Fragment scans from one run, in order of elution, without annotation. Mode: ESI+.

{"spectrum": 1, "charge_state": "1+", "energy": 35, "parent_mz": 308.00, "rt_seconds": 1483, "ms2": {"279.94": 100.0, "307.92": 66.0, "243.92": 58.6, "265.84": 39.4, "201.93": 16.8, "244.93": 9.8, "290.11": 7.9, "208.12": 5.6, "209.05": 5.2, "174.87": 4.6}}

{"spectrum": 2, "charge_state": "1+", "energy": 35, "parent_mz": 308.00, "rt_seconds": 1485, "ms2": {"279.96": 100.0, "307.94": 65.0, "243.96": 54.5, "265.96": 40.1, "201.94": 13.8, "289.98": 9.1, "245.06": 7.6, "208.89": 5.2, "207.98": 4.4}}

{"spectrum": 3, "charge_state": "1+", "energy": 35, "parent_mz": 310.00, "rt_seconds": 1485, "ms2": {"281.90": 100.0, "309.93": 62.8, "267.84": 36.2, "245.92": 32.4, "244.08": 19.9, "203.81": 11.1, "291.98": 7.2, "247.05": 4.7}}

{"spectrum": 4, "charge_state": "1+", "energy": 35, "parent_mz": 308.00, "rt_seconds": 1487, "ms2": {"279.86": 100.0, "308.02": 68.1, "243.87": 56.3, "265.88": 45.6, "201.87": 14.3, "290.05": 9.7, "245.03": 9.4, "207.89": 4.4}}

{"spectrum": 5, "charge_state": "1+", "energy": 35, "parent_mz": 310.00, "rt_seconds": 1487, "ms2": {"281.94": 100.0, "309.89": 57.5, "267.87": 37.0, "245.90": 34.0, "243.99": 16.5, "203.97": 13.0, "291.96": 4.9}}

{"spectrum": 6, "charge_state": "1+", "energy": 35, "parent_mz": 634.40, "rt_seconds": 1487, "ms2": {"574.24": 100.0, "545.29": 6.0}}

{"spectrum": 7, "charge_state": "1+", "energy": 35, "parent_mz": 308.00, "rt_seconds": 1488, "ms2": {"279.92": 100.0, "307.91": 70.0, "243.93": 58.0, "265.85": 39.6, "201.81": 15.3, "245.05": 9.9, "209.00": 5.4, "290.26": 4.4}}

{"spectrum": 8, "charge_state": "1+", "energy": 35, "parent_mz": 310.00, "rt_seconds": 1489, "ms2": {"281.93": 100.0, "309.89": 65.5, "267.84": 37.2, "245.99": 34.9, "243.87": 18.5, "203.95": 9.3, "247.01": 5.9, "292.13": 5.8, "201.91": 5.3, "113.95": 4.2}}

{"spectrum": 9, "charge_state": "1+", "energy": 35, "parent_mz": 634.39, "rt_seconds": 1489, "ms2": {"574.29": 100.0, "545.33": 5.4}}

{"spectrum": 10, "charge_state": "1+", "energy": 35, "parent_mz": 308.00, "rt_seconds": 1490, "ms2": {"279.95": 100.0, "307.89": 62.8, "243.98": 55.2, "265.89": 38.0, "201.95": 13.0, "244.95": 10.0, "290.03": 7.4, "291.00": 4.1}}

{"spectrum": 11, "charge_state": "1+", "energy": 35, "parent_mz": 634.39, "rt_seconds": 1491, "ms2": {"574.31": 100.0, "545.22": 6.2}}

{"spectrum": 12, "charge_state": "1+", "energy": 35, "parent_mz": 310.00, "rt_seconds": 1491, "ms2": {"281.90": 100.0, "309.93": 67.8, "267.91": 36.6, "246.00": 30.7, "243.96": 16.6, "203.91": 9.7, "292.08": 6.7, "201.90": 6.0}}

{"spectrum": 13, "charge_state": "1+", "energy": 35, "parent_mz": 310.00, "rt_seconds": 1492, "ms2": {"281.91": 100.0, "309.93": 60.2, "267.88": 36.6, "245.93": 34.8, "243.97": 17.5, "203.93": 11.5, "201.85": 6.6, "113.89": 6.2, "292.01": 4.7}}

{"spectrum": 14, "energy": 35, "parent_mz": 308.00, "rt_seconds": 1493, "ms2": {"279.92": 100.0, "307.89": 69.4, "243.97": 57.6, "265.91": 42.4, "201.85": 15.3, "290.20": 9.2, "245.02": 8.1, "208.06": 5.3, "208.97": 4.7}}

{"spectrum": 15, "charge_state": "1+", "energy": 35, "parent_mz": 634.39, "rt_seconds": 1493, "ms2": {"574.27": 100.0, "545.32": 6.6}}

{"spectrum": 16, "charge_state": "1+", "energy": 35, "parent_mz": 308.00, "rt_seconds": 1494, "ms2": {"279.92": 100.0, "308.00": 61.0, "243.93": 54.7, "265.88": 36.1, "201.93": 15.6, "244.93": 7.6, "290.05": 7.2, "208.93": 4.4}}

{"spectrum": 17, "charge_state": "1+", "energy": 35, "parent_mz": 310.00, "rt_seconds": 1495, "ms2": {"281.94": 100.0, "309.94": 66.9, "267.83": 40.9, "245.99": 33.1, "243.97": 18.0, "203.91": 8.9, "292.03": 6.0, "245.25": 4.5, "114.05": 4.3}}

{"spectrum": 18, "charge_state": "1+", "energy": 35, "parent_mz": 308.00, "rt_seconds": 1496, "ms2": {"279.99": 100.0, "307.95": 77.0, "243.91": 59.1, "265.89": 53.5, "201.87": 16.9, "290.04": 9.1, "245.04": 7.5, "208.98": 5.4, "207.90": 4.6}}

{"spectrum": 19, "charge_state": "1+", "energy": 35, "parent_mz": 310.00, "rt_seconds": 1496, "ms2": {"281.87": 100.0, "309.93": 64.4, "267.86": 38.8, "245.98": 35.1, "244.01": 15.8, "203.85": 9.4, "291.95": 7.4, "246.92": 6.0, "201.87": 4.8, "245.15": 4.6}}

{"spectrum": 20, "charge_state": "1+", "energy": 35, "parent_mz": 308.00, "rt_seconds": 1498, "ms2": {"279.88": 100.0, "307.94": 62.5, "243.89": 58.9, "265.88": 43.2, "201.88": 14.7, "290.09": 10.3, "244.93": 7.7, "209.07": 6.1, "208.10": 4.6}}

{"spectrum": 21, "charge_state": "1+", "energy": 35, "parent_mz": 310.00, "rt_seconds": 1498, "ms2": {"281.88": 100.0, "309.89": 74.8, "267.80": 42.3, "245.91": 35.0, "243.94": 19.4, "203.91": 11.5, "292.10": 5.8, "247.04": 5.2, "201.89": 4.8, "245.21": 4.8}}

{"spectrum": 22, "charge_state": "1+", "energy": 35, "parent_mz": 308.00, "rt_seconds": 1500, "ms2": {"279.97": 100.0, "308.02": 70.0, "243.96": 52.9, "265.90": 40.9, "201.95": 16.7, "244.92": 10.0, "290.01": 9.5, "209.07": 5.1, "207.94": 4.1}}

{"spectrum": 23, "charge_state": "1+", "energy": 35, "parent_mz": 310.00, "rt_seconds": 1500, "ms2": {"281.90": 100.0, "309.93": 66.0, "267.84": 40.7, "245.93": 35.4, "244.00": 15.3, "203.84": 8.0, "292.16": 7.2, "247.04": 4.1, "244.99": 4.1}}

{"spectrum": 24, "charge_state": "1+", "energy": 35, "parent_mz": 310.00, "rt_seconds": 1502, "ms2": {"281.93": 100.0, "309.87": 71.8, "267.86": 41.9, "245.97": 37.1, "243.92": 15.7, "203.96": 10.4, "292.11": 8.3, "113.85": 5.2, "202.05": 4.9, "245.08": 4.4, "208.08": 4.1}}

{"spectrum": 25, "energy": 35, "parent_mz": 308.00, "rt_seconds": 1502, "ms2": {"279.96": 100.0, "308.00": 73.8, "243.95": 60.1, "265.87": 47.0, "201.91": 19.3, "290.04": 11.5, "244.94": 9.2, "208.05": 6.4, "291.12": 4.5}}

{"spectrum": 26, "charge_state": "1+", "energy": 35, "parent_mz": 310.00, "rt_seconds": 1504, "ms2": {"281.91": 100.0, "309.91": 66.6, "267.83": 42.1, "245.97": 39.4, "244.04": 15.1, "203.90": 9.2, "292.14": 5.6, "246.96": 5.1, "201.86": 4.5}}

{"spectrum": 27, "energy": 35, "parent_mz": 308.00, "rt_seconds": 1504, "ms2": {"279.89": 100.0, "307.93": 64.4, "243.91": 57.4, "265.88": 40.4, "201.97": 12.1, "245.00": 9.7, "290.21": 7.2, "208.94": 4.7}}

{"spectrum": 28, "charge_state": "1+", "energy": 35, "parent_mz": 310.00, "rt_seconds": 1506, "ms2": {"281.87": 100.0, "309.89": 69.7, "245.95": 43.3, "267.87": 42.1, "243.94": 17.6, "203.89": 9.7, "246.98": 7.1, "202.02": 4.8, "292.07": 4.7}}

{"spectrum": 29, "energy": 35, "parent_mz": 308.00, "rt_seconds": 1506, "ms2": {"279.94": 100.0, "307.99": 71.3, "243.94": 53.2, "265.87": 46.5, "201.83": 14.2, "245.00": 7.4, "290.06": 4.8, "290.96": 4.5}}

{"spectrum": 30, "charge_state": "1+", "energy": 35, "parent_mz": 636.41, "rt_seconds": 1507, "ms2": {"576.31": 100.0, "547.25": 6.1}}

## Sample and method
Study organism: Solanum lycopersicum
Instrument: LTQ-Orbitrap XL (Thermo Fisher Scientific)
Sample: dev stage: stage 1 fruit; isolate: KTP001; tissue: fruit; organism: Solanum lycopersicum
Title: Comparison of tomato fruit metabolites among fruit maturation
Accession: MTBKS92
